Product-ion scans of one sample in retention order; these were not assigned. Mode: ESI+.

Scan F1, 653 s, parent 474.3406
m/z = 474.340 208.044 209.050 471.325 472.324 210.033
RelativeIntensity = 100.0 10.6 6.4 3.9 3.0 1.8

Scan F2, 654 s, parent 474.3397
m/z = 474.341 208.043 209.052 471.330
RelativeIntensity = 100.0 18.5 9.0 0.9

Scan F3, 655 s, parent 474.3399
m/z = 474.340 208.042 209.048 210.051 471.331
RelativeIntensity = 100.0 14.6 7.8 1.1 0.7

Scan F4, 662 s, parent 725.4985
m/z = 725.496 685.436 686.435 644.594 645.601 670.612 438.291 723.582 496.334 722.225
RelativeIntensity = 100.0 52.3 24.6 12.8 7.9 6.3 5.0 4.1 3.9 3.8

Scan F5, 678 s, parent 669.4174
m/z = 669.418 667.546 666.451 158.965
RelativeIntensity = 100.0 3.1 3.1 2.8

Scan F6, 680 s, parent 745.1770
m/z = 745.182 669.415 670.962
RelativeIntensity = 100.0 5.4 4.5

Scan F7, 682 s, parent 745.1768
m/z = 745.175 703.523 743.604 467.308
RelativeIntensity = 100.0 7.2 5.1 4.3

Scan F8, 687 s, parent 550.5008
m/z = 550.502 547.350
RelativeIntensity = 100.0 2.7

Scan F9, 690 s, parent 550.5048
m/z = 550.503 282.275 547.388 268.298
RelativeIntensity = 100.0 3.3 2.6 2.5

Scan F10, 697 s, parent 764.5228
m/z = 764.527 612.409 721.605 747.594 525.351 331.230
RelativeIntensity = 100.0 5.9 5.3 5.0 4.8 4.7

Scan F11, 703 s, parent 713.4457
m/z = 713.444 713.653 712.662
RelativeIntensity = 100.0 5.8 4.9

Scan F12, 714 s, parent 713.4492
m/z = 713.447 646.613 647.616 658.615 648.618 710.477
RelativeIntensity = 100.0 28.6 14.5 6.8 4.3 3.5

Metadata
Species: Homo sapiens
Mass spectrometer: maXis
Preparation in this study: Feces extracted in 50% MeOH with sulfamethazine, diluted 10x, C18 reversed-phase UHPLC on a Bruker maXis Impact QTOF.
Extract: 50% methanol
Method: C18 RP-UHPLC, Bruker maXis Impact
Treatment: with buffer
Clinical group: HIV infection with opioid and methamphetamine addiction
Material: feces
Study: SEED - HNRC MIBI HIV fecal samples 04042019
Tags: CMI, SEED, HIV, fecal, Human
MassIVE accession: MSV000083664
